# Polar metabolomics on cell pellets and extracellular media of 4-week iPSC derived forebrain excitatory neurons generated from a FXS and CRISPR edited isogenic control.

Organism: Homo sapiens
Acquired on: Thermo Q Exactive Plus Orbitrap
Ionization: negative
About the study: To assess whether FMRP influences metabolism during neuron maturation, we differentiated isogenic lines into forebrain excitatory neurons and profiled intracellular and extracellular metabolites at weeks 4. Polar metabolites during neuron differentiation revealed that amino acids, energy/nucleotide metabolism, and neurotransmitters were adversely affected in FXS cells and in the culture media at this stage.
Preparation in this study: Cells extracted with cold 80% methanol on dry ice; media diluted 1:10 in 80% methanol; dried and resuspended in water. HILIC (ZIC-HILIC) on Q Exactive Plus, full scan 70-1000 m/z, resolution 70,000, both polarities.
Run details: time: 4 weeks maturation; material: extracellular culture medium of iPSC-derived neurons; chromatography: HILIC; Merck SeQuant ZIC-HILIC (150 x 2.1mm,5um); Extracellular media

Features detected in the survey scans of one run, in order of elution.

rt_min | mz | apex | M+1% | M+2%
14.12 | 227.094 | 2.5e5 | - | -
14.12 | 233.068 | 2.4e5 | - | -
14.12 | 103.029 | 2.4e5 | - | -
14.12 | 145.015 | 2.3e5 | - | -
14.12 | 254.069 | 2.3e5 | - | -
14.12 | 140.034 | 2.2e5 | - | -
14.12 | 151.025 | 2.2e5 | - | -
14.12 | 235.074 | 2.2e5 | - | -
14.12 | 298.106 | 2.2e5 | - | -
14.12 | 245.068 | 2.1e5 | - | -
14.12 | 174.050 | 2.1e5 | - | -
14.12 | 310.106 | 2.1e5 | - | -
14.12 | 263.105 | 2.1e5 | - | -
14.14 | 89.013 | 1.0e6 | - | -
14.14 | 206.057 | 2.8e5 | - | -
14.17 | 121.028 | 4.5e5 | - | -
14.17 | 163.050 | 4.3e5 | - | -
14.17 | 285.111 | 3.1e5 | - | -
14.17 | 252.100 | 3.1e5 | - | -
14.17 | 149.071 | 2.8e5 | - | -
14.17 | 171.030 | 2.8e5 | - | -
14.17 | 202.062 | 2.6e5 | - | -
14.17 | 122.043 | 2.5e5 | - | -
14.17 | 226.110 | 2.4e5 | - | -
14.19 | 162.041 | 3.0e5 | - | -
14.19 | 214.109 | 2.6e5 | - | -
14.21 | 96.008 | 1.5e6 | - | -
14.21 | 113.034 | 1.2e6 | - | -
14.21 | 75.007 | 1.0e6 | - | -
14.21 | 76.987 | 9.9e5 | - | -
14.21 | 100.039 | 9.7e5 | - | -
14.21 | 98.035 | 9.2e5 | - | -
14.21 | 115.014 | 7.2e5 | - | -
14.21 | 116.034 | 4.7e5 | - | -
14.21 | 72.992 | 4.5e5 | - | -
14.21 | 127.014 | 4.3e5 | - | -
14.21 | 125.071 | 3.6e5 | - | -
14.21 | 149.082 | 3.5e5 | - | -
14.21 | 85.039 | 3.4e5 | - | -
14.21 | 101.034 | 2.4e5 | - | -
